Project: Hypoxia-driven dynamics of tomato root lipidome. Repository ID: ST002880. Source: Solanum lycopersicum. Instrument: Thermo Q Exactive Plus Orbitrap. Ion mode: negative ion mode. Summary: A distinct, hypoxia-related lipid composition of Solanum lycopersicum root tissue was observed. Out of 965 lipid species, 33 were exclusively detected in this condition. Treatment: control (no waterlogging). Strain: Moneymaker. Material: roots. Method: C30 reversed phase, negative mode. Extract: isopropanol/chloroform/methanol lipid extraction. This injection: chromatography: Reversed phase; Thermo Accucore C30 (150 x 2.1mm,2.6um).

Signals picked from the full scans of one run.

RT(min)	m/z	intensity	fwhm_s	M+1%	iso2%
20.90	884.6854	7.7e4	9	76	30
20.93	116.9195	3.8e5	2	-	-
20.94	843.6353	9.5e4	9	-	-
20.99	116.9195	4.6e5	3	-	-
20.99	149.9356	3.6e5	11	-	-
20.99	146.9222	1.0e5	31	-	-
21.00	113.9248	2.2e5	5	-	-
21.02	855.6352	1.6e5	8	54	16
21.03	812.6170	2.4e5	9	57	16
21.04	698.6304	7.1e4	7	45	-
21.05	434.3719	6.3e4	55	20	-
21.08	113.0232	2.2e5	11	-	-
21.08	113.9875	5.1e5	11	-	-
21.08	113.9248	2.9e5	4	-	-
21.08	112.9449	1.7e5	11	-	-
21.10	121.0281	1.5e5	14	12	-
21.10	115.9149	6.6e4	10	-	-
21.11	113.9248	4.3e5	2	-	-
21.11	112.9801	1.9e5	22	-	-
21.11	146.9206	1.6e5	17	-	-
21.11	113.0218	8.5e4	5	-	-
21.11	160.8914	7.0e4	5	-	-
21.11	101.9399	6.2e4	15	-	-
21.12	258.9006	5.7e5	15	-	-
21.12	100.9244	1.9e5	10	7	-
21.12	259.9005	1.2e5	15	-	-
21.12	134.9205	9.6e4	12	-	-
21.12	146.9264	8.1e4	21	-	-
21.12	158.9812	7.5e4	17	-	-
21.12	159.0405	6.5e4	12	-	-
21.12	158.9097	6.5e4	9	-	-
21.12	115.9227	6.4e4	19	-	-
21.13	336.8554	1.3e5	15	-	-
21.13	158.9674	7.7e4	14	-	-
21.14	158.9895	1.1e5	16	-	-
21.16	294.9501	1.1e5	24	-	-
21.16	710.6305	9.0e4	9	51	-
21.16	778.6179	8.3e4	7	51	-
21.20	113.9248	3.9e5	5	-	-
21.20	134.8933	3.3e5	15	-	-
21.20	330.8567	8.3e4	13	-	-
21.21	190.8874	1.0e5	16	-	-
21.21	333.8557	8.9e4	15	-	-
21.23	142.9277	3.8e5	19	-	-
21.23	133.9222	3.6e5	23	-	-
21.23	222.8776	3.5e5	19	-	-
21.23	118.9227	3.1e5	16	-	-
21.23	220.8769	2.6e5	18	-	-
21.23	219.8780	2.3e5	17	-	-
21.23	100.9244	2.2e5	11	-	-
21.23	200.8581	2.0e5	16	-	-
21.23	112.9803	1.8e5	8	-	-
21.23	112.9456	1.7e5	4	-	-
21.23	224.8797	1.7e5	15	-	-
21.23	221.8782	1.5e5	17	-	-
21.23	218.8773	1.4e5	18	-	-
21.23	136.8903	1.1e5	17	-	-
21.23	158.9678	7.9e4	18	-	-
21.23	188.8870	6.8e4	17	-	-
21.24	117.9176	2.8e5	16	-	-
21.24	101.9322	2.7e5	20	-	-
21.24	216.8790	2.2e5	17	-	-
21.24	210.9157	1.3e5	23	-	-
21.24	271.0159	1.2e5	23	-	-
21.24	197.9623	1.0e5	24	-	-
21.24	334.8545	9.8e4	16	-	-
21.24	145.9255	9.6e4	20	-	-
21.24	317.0056	7.0e4	19	-	-
21.24	127.0386	6.5e4	7	-	-
21.25	162.8923	9.9e4	21	-	-
21.25	134.9205	9.8e4	9	-	-
21.28	112.9449	1.6e5	4	-	-
21.30	888.6696	7.4e4	11	62	-
21.31	157.0495	6.8e4	200	-	-
21.32	113.9875	5.6e5	4	-	-
21.32	113.0224	1.9e5	8	-	-
21.32	112.9802	1.6e5	8	-	-
21.32	158.9896	9.3e4	8	-	-
21.33	149.9356	3.2e5	15	-	-
21.33	112.9802	1.8e5	11	-	-
21.35	112.9459	1.5e5	4	-	-
21.36	113.0237	1.4e5	4	-	-
21.38	113.9874	4.8e5	3	-	-
21.38	843.6353	2.9e5	7	60	18
21.39	116.9195	4.5e5	3	-	-
21.39	113.9248	1.9e5	2	-	-
21.39	976.7371	1.1e5	10	70	-
21.42	113.0220	1.1e5	4	-	-
21.42	740.6410	9.6e4	18	-	-
21.44	808.6284	9.0e4	20	60	-
21.44	854.6179	8.0e4	19	-	-
21.44	698.6304	6.2e4	9	57	-
21.45	113.9874	5.7e5	5	-	-
21.45	113.9248	3.2e5	4	-	-
21.46	134.8933	4.0e5	5	-	-
21.46	113.0230	2.1e5	4	-	-
21.46	159.0385	6.4e4	6	-	-
21.46	158.9806	6.2e4	13	-	-
21.48	149.9356	3.3e5	12	-	-
21.48	158.9896	9.2e4	11	-	-
21.50	142.9277	4.2e5	6	-	-
21.52	112.9801	2.0e5	18	-	-
21.52	112.9452	1.9e5	8	-	-
21.52	130.9276	1.8e5	11	-	-
21.52	916.7092	1.2e5	13	51	20
21.52	127.0386	6.5e4	10	-	-
21.53	118.9228	3.5e5	24	-	-
21.53	135.8935	6.7e4	22	-	-
21.56	160.9172	3.1e5	10	-	-
21.56	113.0227	2.1e5	4	-	-
21.59	134.8933	4.6e5	16	-	-
21.59	136.8903	1.3e5	23	-	-
21.59	158.9895	1.1e5	9	-	-
21.59	118.9350	9.7e4	28	-	-
21.59	810.5555	9.5e4	7	45	28
21.59	101.9226	7.2e4	25	-	-
21.60	142.9277	3.6e5	6	-	-
21.60	149.9356	3.5e5	26	-	-
21.60	113.0238	1.6e5	3	-	-
21.60	664.6233	8.8e4	8	52	15
21.60	158.9810	7.4e4	22	-	-
21.61	102.9304	7.9e4	24	-	-
21.62	134.9205	9.2e4	20	-	-
21.63	113.0227	1.9e5	2	-	-
21.63	261.9139	9.0e4	29	-	-
21.63	115.9593	6.2e4	8	-	-
21.65	115.9149	7.0e4	16	-	-
21.66	898.6541	2.2e5	9	57	20
21.66	121.0281	1.7e5	81	-	-
21.66	112.9456	1.6e5	6	-	-
21.70	112.9806	2.0e5	16	-	-
21.70	869.6510	6.6e4	10	-	-
21.71	227.9813	7.8e4	23	26	-
21.72	294.9501	9.4e4	16	-	-
21.73	881.6508	1.8e5	8	63	22
21.74	113.9248	5.0e5	12	-	-
21.74	160.9727	3.9e5	26	4	-
21.74	142.9277	3.6e5	12	-	-
21.74	160.9172	2.8e5	13	-	-
21.74	117.9176	2.7e5	25	-	-
21.74	200.8580	2.3e5	22	-	-
21.74	145.0494	2.3e5	385	-	-
21.74	100.9244	2.1e5	21	-	-
21.74	146.9205	1.9e5	23	-	-
21.74	118.9254	1.7e5	25	-	-
21.74	130.9276	1.7e5	9	-	-
21.74	259.9004	1.4e5	23	-	-
21.74	210.9157	1.2e5	27	-	-
21.74	336.8554	1.2e5	13	18	43
21.74	145.9255	1.2e5	24	-	-
21.74	334.8545	8.4e4	13	-	-
21.74	115.9235	7.0e4	25	-	-
21.74	201.8582	6.6e4	9	-	-
21.74	256.9061	6.3e4	11	-	-
21.76	134.9205	1.1e5	6	-	-
21.76	146.9264	8.7e4	25	-	-
21.77	158.9675	7.9e4	23	-	-
21.77	317.0056	6.3e4	15	-	-
21.78	134.8935	3.7e5	6	-	-
21.78	213.9100	2.2e5	25	14	-
21.78	158.9813	7.2e4	11	-	-
21.78	214.9086	6.4e4	25	-	-
21.78	335.8559	6.3e4	12	-	-
21.78	159.0394	6.2e4	7	-	-
21.79	333.8557	8.4e4	13	-	-
21.79	115.9151	7.5e4	10	-	-
21.79	330.8568	6.9e4	15	-	-
21.82	113.0230	2.3e5	6	-	-
21.82	740.6410	8.7e4	8	45	13
21.83	117.9351	5.0e5	5	-	-
21.83	138.0184	1.5e5	99	-	-
21.83	158.9895	9.3e4	5	-	-
21.84	112.9801	2.0e5	10	-	-
21.84	112.9445	1.8e5	5	-	-
21.85	800.6173	1.8e5	9	56	16
21.85	180.9722	7.4e4	52	-	-
21.86	808.6283	8.5e4	6	62	-
21.89	158.9896	1.0e5	2	-	-
21.89	113.9874	5.7e5	3	-	-
21.89	112.9457	1.8e5	5	-	-
21.90	239.0593	7.7e4	10	-	-
21.91	248.9601	2.7e5	40	-	-
21.92	112.9804	1.9e5	11	-	-
21.94	113.0230	2.0e5	4	-	-
21.95	112.9447	1.9e5	3	-	-
21.97	112.9803	2.1e5	14	-	-
21.97	112.9874	1.8e5	19	-	-
21.98	112.9457	1.9e5	4	-	-
21.99	113.9247	2.7e5	2	-	-
21.99	113.0236	1.9e5	3	-	-
22.02	158.9896	1.3e5	21	-	-
22.02	131.0336	1.0e5	89	-	-
22.03	113.0225	2.2e5	5	-	-
22.03	147.9199	8.3e4	92	-	-
22.04	149.9356	3.6e5	38	-	-
22.04	112.9447	1.7e5	4	-	-
22.05	113.9248	3.1e5	5	-	-
22.09	113.0235	1.7e5	3	-	-
22.09	103.0385	1.5e5	346	-	-
22.09	895.6668	8.6e4	9	60	21
22.10	127.0387	6.5e4	10	-	-
22.12	113.9248	3.5e5	3	-	-
22.12	113.0227	2.0e5	3	-	-
22.14	585.5251	2.3e5	10	41	11
22.14	156.8937	7.7e4	51	-	-
22.15	142.9277	3.7e5	9	-	-
22.15	694.6354	2.0e5	8	47	11
22.15	112.9457	1.7e5	13	-	-
22.15	158.9812	7.1e4	16	-	-
22.15	762.6227	7.0e4	7	40	-
22.16	190.8874	1.0e5	20	-	-
22.16	184.8889	7.0e4	20	-	-
22.19	113.9248	4.2e5	4	-	-
22.19	216.8790	2.4e5	19	-	-
22.19	200.8581	1.8e5	16	-	-
22.19	102.9304	7.2e4	17	-	-
22.19	115.8793	6.3e4	11	-	-
22.20	156.9799	5.3e5	19	-	-
22.20	222.8776	3.9e5	20	-	-
22.20	160.9172	2.9e5	16	-	-
22.20	117.9176	2.8e5	14	-	-
22.20	220.8769	2.6e5	20	-	-
22.20	219.8780	2.4e5	20	-	-
22.20	221.8782	1.5e5	19	-	-
22.20	112.9443	1.3e5	6	-	-
22.20	336.8555	1.3e5	16	-	-
22.20	136.8903	1.2e5	15	-	-
22.20	259.9005	1.1e5	15	-	-
22.20	334.8545	9.7e4	16	-	-
22.20	333.8557	9.4e4	16	-	-
22.20	134.9205	9.2e4	18	-	-
22.20	330.8567	7.7e4	8	15	-
22.20	187.8879	7.3e4	21	-	-
22.20	290.8655	7.1e4	40	-	-
22.20	335.8558	6.8e4	8	-	-
22.20	115.9158	6.4e4	5	-	-
22.20	214.9086	6.4e4	16	-	-
22.21	258.9006	4.9e5	16	-	-
22.21	134.8933	3.8e5	5	-	-
22.21	213.9100	2.3e5	19	14	-
22.21	224.8797	1.8e5	19	-	-
22.21	130.9276	1.8e5	18	-	-
22.21	210.9157	1.2e5	20	-	-
22.21	158.9675	7.1e4	15	-	-
22.21	236.9298	6.8e4	18	-	-
22.21	115.9150	6.5e4	11	-	-
22.22	142.9277	4.2e5	5	-	-
22.22	133.9222	4.2e5	18	9	-
22.22	113.0233	1.9e5	4	-	-
22.22	218.8773	1.7e5	19	-	-
22.22	188.8870	7.7e4	21	-	-
22.22	115.9235	7.5e4	19	-	-
22.22	227.9813	7.3e4	13	-	-
22.22	115.9594	6.4e4	12	-	-
22.24	838.6297	1.8e5	7	58	19
22.24	792.6334	1.1e5	6	47	-
22.24	160.8915	7.4e4	21	-	-
22.25	724.6461	2.5e5	5	54	16
22.25	294.9501	1.0e5	19	-	-
22.28	112.9444	9.9e4	2	-	-
22.29	112.9807	1.0e5	2	-	-
22.30	100.9321	3.8e5	2	-	-
22.31	112.9457	1.0e5	5	-	-
22.32	228.9053	1.9e5	20	-	-
22.34	138.0183	8.6e4	4	-	-
22.36	112.9801	7.9e4	9	-	-
22.44	113.9874	2.6e5	3	-	-
22.44	883.6665	1.8e5	10	59	21
22.46	112.9446	8.2e4	3	-	-
22.46	113.0229	1.2e5	5	5	-
22.46	833.6420	1.2e5	9	23	-
22.51	138.0183	1.2e5	10	-	-
22.55	113.9248	1.6e5	5	-	-
22.55	112.9444	1.0e5	5	-	-
22.55	637.5564	1.0e5	11	46	13
22.57	117.9176	1.3e5	5	-	-
22.59	113.0227	1.9e5	6	-	-
22.59	112.9800	1.3e5	13	-	-
22.59	158.9896	8.9e4	13	-	-
22.59	780.6333	8.0e4	7	54	15
22.61	712.6460	2.1e5	8	47	12
22.61	138.0183	1.5e5	22	-	-
22.63	197.9623	9.4e4	29	-	-
22.65	433.3685	1.8e5	28	-	-
22.65	112.9453	1.6e5	9	-	-
22.68	142.9277	4.1e5	8	-	-
22.68	113.0234	1.9e5	4	-	-
22.68	112.9801	1.9e5	10	-	-
22.68	145.9300	1.3e5	28	-	-
22.69	156.9799	5.8e5	26	-	-
22.69	113.9248	4.5e5	12	-	-
22.69	100.9245	1.9e5	9	14	-
22.69	115.9149	6.9e4	6	-	-
22.70	838.6231	1.6e5	7	59	22
22.71	792.6333	2.5e5	8	56	14
22.71	115.9599	6.2e4	15	-	-
22.73	134.8935	4.0e5	5	-	-
22.73	113.0228	2.1e5	6	-	-
22.74	871.6665	8.2e4	8	-	-
22.75	158.9674	7.6e4	12	-	-
22.75	100.9446	6.8e4	6	-	-
22.76	127.0387	6.6e4	10	-	-
22.79	112.9803	1.6e5	20	-	-
22.79	184.8888	7.8e4	24	-	-
22.80	216.8789	2.7e5	25	-	-
22.80	131.9143	1.8e5	18	-	-
22.80	187.8879	8.4e4	25	-	-
22.80	100.9446	7.1e4	13	-	-
22.80	160.9343	6.9e4	23	-	-
22.82	114.9326	3.5e5	25	-	-
22.82	224.8797	1.8e5	24	-	-
22.82	162.8923	1.3e5	25	-	-
22.82	145.9255	1.1e5	24	19	-
22.82	134.9204	1.0e5	8	-	-
22.82	160.8915	8.3e4	25	-	-
22.82	115.9153	7.4e4	14	-	-
22.84	113.9248	4.7e5	4	-	-
22.84	142.9277	4.3e5	11	-	-
22.84	117.9176	3.0e5	23	-	-
22.84	219.8780	2.8e5	25	-	-
22.84	290.8655	9.3e4	28	-	-
22.84	156.8937	8.0e4	24	-	-
22.85	190.8874	1.2e5	25	-	-
22.85	188.8870	7.8e4	25	-	-
22.85	148.9176	7.5e4	244	-	-
22.86	222.8776	4.2e5	24	-	-
22.86	220.8769	2.7e5	25	-	-
22.86	221.8782	1.8e5	24	-	-
22.86	112.9456	1.6e5	12	-	-
22.86	159.8927	8.7e4	23	-	-
22.86	287.8659	7.1e4	17	-	-
22.86	115.8791	6.4e4	20	-	-
22.87	160.9172	3.4e5	25	-	-
22.87	189.9202	3.0e5	28	-	-
22.87	213.9100	2.8e5	25	14	-
22.87	130.9276	1.7e5	21	-	-
22.87	218.8773	1.7e5	24	-	-
22.87	294.9501	1.0e5	29	-	-
22.87	214.9086	8.4e4	24	-	-
22.87	102.9304	7.7e4	24	-	-
22.87	236.9298	7.5e4	25	-	-
22.87	201.8582	6.8e4	19	-	-
22.87	135.8935	6.5e4	24	-	-
22.88	134.8933	5.5e5	5	-	-
22.88	113.9248	5.2e5	4	-	-
22.88	142.9278	4.8e5	9	-	-
22.88	118.9227	4.4e5	5	-	-
22.88	159.9777	3.5e5	28	-	-
22.88	160.9727	3.2e5	27	4	-
22.88	146.9205	2.4e5	22	-	-
22.88	259.9005	1.7e5	20	9	-
22.88	210.9157	1.7e5	25	-	-
22.88	136.8903	1.6e5	24	-	-
22.88	336.8554	1.5e5	24	15	-
22.88	333.8558	1.1e5	20	-	-
22.88	334.8545	1.1e5	24	-	-
22.88	330.8567	1.0e5	20	-	-
22.88	256.9061	8.4e4	16	-	-
22.88	335.8559	7.8e4	22	-	-
22.88	101.9226	7.8e4	25	-	-
22.88	274.8957	7.5e4	16	-	-
22.88	158.9812	7.3e4	27	-	-
22.88	159.0400	6.8e4	16	-	-
22.90	133.9223	4.3e5	25	-	-
22.90	200.8581	2.6e5	20	-	-
22.90	113.0222	1.6e5	9	-	-
22.90	118.9350	1.2e5	25	-	-
22.90	158.9680	6.9e4	23	-	-
22.90	280.8982	6.4e4	21	-	-
22.91	101.9322	2.8e5	22	-	-
22.91	814.6333	6.6e4	8	52	-
22.92	115.9235	7.5e4	25	-	-
22.92	115.9592	6.2e4	7	-	-
22.93	113.9248	4.3e5	8	-	-
22.93	134.8933	4.2e5	7	-	-
22.93	754.6565	1.6e5	8	-	-
22.93	112.9444	1.4e5	5	-	-
22.93	822.6440	7.6e4	8	53	-
22.93	338.8574	6.2e4	21	-	-
22.96	113.0230	2.0e5	12	-	-
22.96	112.9803	1.6e5	12	-	-
22.96	130.9277	1.5e5	4	-	-
22.96	127.0386	6.4e4	10	-	-
22.97	928.7010	1.4e5	7	50	17
22.97	755.6599	9.0e4	8	-	-
22.99	248.9601	3.2e5	28	5	-
22.99	271.0159	1.4e5	29	8	-
23.00	599.5408	1.6e5	9	42	12
23.00	138.0184	1.5e5	183	-	-
23.01	112.9804	1.5e5	12	-	-
23.03	113.9875	4.2e5	6	-	-
23.04	113.0222	1.2e5	3	-	-
23.07	873.6732	1.2e5	7	24	-
23.07	112.9463	7.8e4	3	-	-
23.13	840.6465	7.2e4	15	-	-
23.14	845.6509	4.1e5	10	56	19
23.20	112.9800	1.2e5	7	-	-
23.20	983.7316	9.7e4	7	60	19
23.27	726.6619	1.0e5	7	49	15
23.29	113.0226	2.0e5	9	-	-
